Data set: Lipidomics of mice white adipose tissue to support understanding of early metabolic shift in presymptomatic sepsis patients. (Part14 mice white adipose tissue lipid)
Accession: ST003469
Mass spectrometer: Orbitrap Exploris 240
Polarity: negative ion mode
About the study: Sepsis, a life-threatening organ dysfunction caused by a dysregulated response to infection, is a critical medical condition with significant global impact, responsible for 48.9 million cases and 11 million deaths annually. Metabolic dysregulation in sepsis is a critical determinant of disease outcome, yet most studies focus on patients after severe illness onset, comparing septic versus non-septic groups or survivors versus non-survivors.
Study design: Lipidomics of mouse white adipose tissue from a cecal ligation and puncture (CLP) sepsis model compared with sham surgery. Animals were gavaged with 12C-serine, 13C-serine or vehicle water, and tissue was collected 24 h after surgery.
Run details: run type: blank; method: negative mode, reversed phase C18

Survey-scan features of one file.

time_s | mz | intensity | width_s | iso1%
376 | 489.829 | 1.7e5 | 15 | -
376 | 639.127 | 3.7e5 | 7 | 48
376 | 790.071 | 2.5e5 | 6 | -
376 | 766.095 | 1.6e5 | 6 | -
377 | 831.043 | 5.8e5 | 7 | 63
377 | 771.147 | 4.8e5 | 7 | -
377 | 1367.350 | 4.7e5 | 5 | 119
377 | 775.067 | 2.0e5 | 7 | -
377 | 878.078 | 1.9e5 | 6 | -
377 | 769.189 | 1.8e5 | 5 | -
377 | 842.146 | 1.7e5 | 6 | -
377 | 773.198 | 1.1e5 | 7 | -
378 | 815.030 | 5.3e5 | 6 | -
378 | 773.068 | 2.8e5 | 7 | -
378 | 773.144 | 2.6e5 | 7 | 64
378 | 835.044 | 2.6e5 | 7 | -
378 | 813.193 | 2.5e5 | 6 | 49
378 | 870.046 | 2.4e5 | 5 | -
378 | 768.187 | 1.8e5 | 7 | -
378 | 827.100 | 1.7e5 | 6 | -
378 | 826.100 | 1.3e5 | 7 | -
378 | 755.175 | 6.1e5 | 7 | 59
378 | 742.154 | 3.2e5 | 7 | -
378 | 843.149 | 2.9e5 | 6 | 46
378 | 1421.262 | 2.6e5 | 4 | 92
378 | 869.048 | 2.3e5 | 5 | -
378 | 887.054 | 2.0e5 | 5 | 82
378 | 1420.263 | 1.9e5 | 5 | -
378 | 720.107 | 1.8e5 | 7 | -
378 | 753.541 | 1.7e5 | 9 | -
378 | 832.087 | 1.2e5 | 6 | -
379 | 816.070 | 6.3e5 | 7 | 55
379 | 807.043 | 5.2e5 | 5 | -
379 | 832.120 | 3.1e5 | 5 | 66
379 | 772.147 | 2.8e5 | 7 | -
379 | 844.014 | 2.6e5 | 7 | 74
379 | 767.095 | 1.8e5 | 5 | -
379 | 365.884 | 1.7e5 | 16 | -
379 | 867.131 | 1.1e5 | 7 | -
380 | 727.107 | 7.0e5 | 7 | -
380 | 806.041 | 6.1e5 | 7 | -
380 | 833.041 | 4.3e5 | 7 | 63
380 | 846.010 | 4.0e5 | 7 | 67
380 | 841.071 | 2.8e5 | 7 | 62
380 | 886.052 | 2.1e5 | 8 | -
380 | 868.048 | 1.8e5 | 8 | -
380 | 894.156 | 7.7e5 | 6 | -
380 | 897.151 | 2.2e5 | 5 | -
380 | 1009.129 | 2.1e5 | 6 | 75
380 | 803.102 | 1.6e5 | 5 | -
381 | 728.108 | 6.2e5 | 6 | -
381 | 963.078 | 5.6e5 | 7 | 78
381 | 1028.049 | 3.5e5 | 8 | 67
381 | 1020.018 | 3.3e5 | 8 | 79
381 | 855.132 | 2.7e5 | 7 | 59
381 | 1018.019 | 2.4e5 | 5 | 76
381 | 805.102 | 1.8e5 | 7 | -
381 | 929.131 | 1.4e5 | 4 | -
381 | 352.853 | 1.1e5 | 10 | -
382 | 944.020 | 1.1e6 | 5 | 69
382 | 942.021 | 8.7e5 | 6 | 80
382 | 933.125 | 5.9e5 | 10 | 77
382 | 853.134 | 2.4e5 | 5 | 81
382 | 881.154 | 2.0e5 | 5 | 61
382 | 804.102 | 1.9e5 | 5 | -
382 | 880.155 | 1.8e5 | 6 | -
382 | 1032.046 | 1.6e5 | 5 | 49
382 | 1039.079 | 1.5e5 | 3 | -
382 | 1008.150 | 1.1e5 | 5 | -
382 | 892.086 | 1.6e5 | 7 | -
382 | 932.146 | 1.2e5 | 5 | -
383 | 209.834 | 1.6e5 | 8 | -
383 | 305.936 | 1.2e5 | 9 | -
384 | 1102.067 | 1.3e5 | 7 | 82
384 | 207.837 | 5.0e5 | 9 | -
384 | 215.868 | 3.2e5 | 9 | -
384 | 256.955 | 2.9e5 | 17 | -
384 | 229.920 | 2.1e5 | 9 | -
384 | 225.897 | 1.9e5 | 9 | -
385 | 341.049 | 1.9e5 | 10 | -
385 | 261.892 | 1.6e5 | 10 | -
385 | 221.842 | 3.8e5 | 9 | -
385 | 255.822 | 1.4e5 | 8 | -
385 | 299.002 | 1.4e5 | 9 | -
385 | 257.819 | 1.3e5 | 13 | -
385 | 231.918 | 1.2e5 | 13 | -
386 | 219.845 | 5.9e5 | 10 | -
386 | 205.840 | 4.5e5 | 9 | -
386 | 217.865 | 2.1e5 | 9 | -
386 | 221.025 | 1.8e5 | 17 | -
386 | 229.874 | 1.6e5 | 11 | -
386 | 303.939 | 1.5e5 | 9 | -
386 | 239.949 | 1.3e5 | 9 | -
386 | 791.071 | 1.1e5 | 5 | -
387 | 778.044 | 4.3e5 | 6 | 72
387 | 210.950 | 3.2e5 | 11 | -
387 | 782.039 | 2.2e5 | 5 | 46
387 | 770.013 | 2.0e5 | 5 | 64
387 | 788.073 | 3.0e5 | 5 | 49
387 | 769.148 | 2.8e5 | 6 | 67
387 | 263.889 | 1.3e5 | 7 | -
387 | 873.159 | 1.2e5 | 6 | -
387 | 893.089 | 1.1e5 | 10 | -
388 | 768.016 | 1.7e5 | 5 | 49
388 | 882.057 | 1.3e5 | 5 | -
389 | 898.083 | 1.9e5 | 2 | -
389 | 854.048 | 1.2e5 | 3 | -
390 | 834.042 | 6.0e5 | 9 | -
391 | 863.164 | 6.7e5 | 6 | 80
391 | 742.553 | 3.0e5 | 7 | -
391 | 841.071 | 1.0e6 | 10 | 55
391 | 806.041 | 9.6e5 | 10 | 70
391 | 834.116 | 9.1e5 | 8 | -
391 | 843.148 | 8.0e5 | 9 | -
391 | 886.053 | 5.8e5 | 10 | 60
392 | 878.076 | 9.2e5 | 7 | 67
392 | 776.067 | 7.1e5 | 8 | -
392 | 567.089 | 5.8e5 | 6 | -
393 | 751.160 | 9.0e5 | 7 | 70
393 | 1420.261 | 7.8e5 | 6 | 120
393 | 896.082 | 6.6e5 | 8 | 84
393 | 771.146 | 6.2e5 | 10 | 71
393 | 835.046 | 5.3e5 | 10 | -
393 | 867.124 | 2.9e5 | 9 | -
393 | 203.074 | 8.4e5 | 6 | -
393 | 766.096 | 5.4e5 | 8 | -
393 | 843.070 | 5.3e5 | 10 | -
393 | 227.495 | 4.2e5 | 4 | -
393 | 781.067 | 2.7e5 | 6 | -
394 | 817.071 | 9.8e5 | 10 | -
394 | 826.100 | 9.6e5 | 9 | 79
394 | 611.133 | 6.6e5 | 6 | 61
394 | 754.176 | 6.4e5 | 6 | -
394 | 201.071 | 5.6e5 | 6 | -
394 | 777.063 | 4.0e5 | 8 | -
394 | 784.101 | 2.9e5 | 6 | -
395 | 842.147 | 9.8e5 | 6 | -
395 | 593.202 | 8.0e5 | 6 | -
395 | 804.140 | 5.8e5 | 8 | -
395 | 845.083 | 5.5e5 | 8 | -
395 | 835.115 | 5.1e5 | 8 | -
395 | 759.172 | 4.3e5 | 4 | -
395 | 868.048 | 8.4e5 | 8 | 79
395 | 844.147 | 5.0e5 | 9 | 59
395 | 888.052 | 4.0e5 | 12 | -
396 | 949.177 | 2.3e5 | 21 | -
396 | 844.069 | 2.1e5 | 3 | -
397 | 833.122 | 4.7e5 | 11 | -
397 | 803.104 | 3.2e5 | 2 | 78
397 | 920.125 | 1.8e5 | 2 | -
397 | 832.120 | 2.9e5 | 3 | -
397 | 844.015 | 2.0e5 | 3 | -
398 | 955.122 | 1.3e5 | 4 | -
398 | 956.072 | 3.4e5 | 21 | 78
398 | 960.070 | 2.6e5 | 19 | -
399 | 968.102 | 2.7e5 | 21 | 63
399 | 966.103 | 2.2e5 | 30 | -
400 | 947.178 | 2.7e5 | 20 | -
400 | 341.049 | 2.7e5 | 56 | -
400 | 953.124 | 1.3e5 | 6 | -
400 | 950.177 | 1.1e5 | 19 | -
401 | 959.072 | 3.0e5 | 21 | -
401 | 967.103 | 2.0e5 | 21 | -
402 | 961.070 | 1.6e5 | 18 | -
404 | 939.161 | 3.1e5 | 7 | 81
406 | 944.020 | 4.4e5 | 7 | 78
406 | 942.022 | 3.8e5 | 7 | 77
406 | 933.126 | 3.5e5 | 8 | 87
406 | 817.157 | 2.9e5 | 7 | 75
406 | 727.107 | 1.6e5 | 7 | 65
406 | 952.051 | 6.6e5 | 7 | 77
406 | 962.077 | 2.7e5 | 8 | 69
408 | 493.242 | 1.6e5 | 80 | -
408 | 1007.147 | 3.0e5 | 15 | 86
410 | 255.822 | 1.6e5 | 33 | -
410 | 1023.016 | 2.0e5 | 14 | 68
410 | 257.819 | 1.7e5 | 33 | -
411 | 1009.130 | 4.0e5 | 14 | 92
412 | 1030.047 | 8.1e5 | 10 | 62
412 | 1028.049 | 7.1e5 | 11 | 92
412 | 1020.018 | 6.5e5 | 14 | 69
412 | 1018.021 | 5.1e5 | 14 | 84
412 | 803.103 | 2.3e5 | 10 | 78
412 | 1038.078 | 2.2e5 | 11 | 92
412 | 956.150 | 1.3e5 | 13 | 91
416 | 219.845 | 6.6e5 | 81 | -
416 | 204.974 | 1.0e5 | 33 | -
418 | 303.939 | 1.8e5 | 54 | -
418 | 1026.068 | 1.4e5 | 17 | 92
418 | 850.624 | 1.3e5 | 8 | 51
418 | 1094.037 | 1.1e5 | 13 | 68
419 | 221.842 | 4.4e5 | 80 | -
419 | 1104.066 | 1.9e5 | 11 | 73
419 | 1102.068 | 1.6e5 | 11 | 93
421 | 263.889 | 1.3e5 | 32 | -
422 | 209.834 | 2.0e5 | 56 | -
422 | 219.892 | 1.5e5 | 31 | -
423 | 502.137 | 1.4e5 | 80 | -
424 | 221.889 | 1.3e5 | 55 | -
424 | 261.892 | 2.1e5 | 79 | -
